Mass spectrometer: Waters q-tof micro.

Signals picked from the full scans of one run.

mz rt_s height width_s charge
762.599 246 4.7e3 4 -
409.382 246 3.5e3 2 1
191.179 246 2.4e3 2 -
736.512 246 2.0e3 1 -
652.532 246 1.5e3 3 -
880.590 246 8.8e3 9 1
734.569 246 6.4e3 2 -
815.572 247 2.4e3 4 -
848.545 247 2.1e3 5 -
734.509 247 1.1e4 1 1
750.558 247 4.0e3 2 1
898.558 247 3.3e3 6 1
714.546 247 2.9e3 2 -
816.592 247 2.2e3 3 -
819.593 247 2.0e3 3 -
831.570 247 9.8e3 11 -
812.537 247 4.0e3 2 -
678.541 247 2.3e3 4 1
586.437 247 5.4e3 2 1
715.530 247 3.2e3 1 -
615.537 247 2.8e3 3 -
860.533 247 2.4e3 1 -
814.566 247 5.7e3 2 -
551.504 247 4.5e3 3 1
714.505 247 3.9e3 2 -
857.586 247 3.3e3 2 -
842.577 247 1.6e3 5 1
805.554 248 8.3e3 3 -
787.515 248 3.1e3 1 -
773.576 248 2.3e3 1 -
776.570 248 2.3e3 2 -
761.526 248 1.9e3 2 -
676.527 248 4.0e3 2 1
821.519 248 1.8e3 2 -
726.546 248 1.4e3 2 -
812.524 248 6.0e3 3 1
744.487 248 5.3e3 2 -
795.609 248 1.6e3 2 -
752.555 248 1.0e4 2 1
786.508 248 6.0e3 3 1
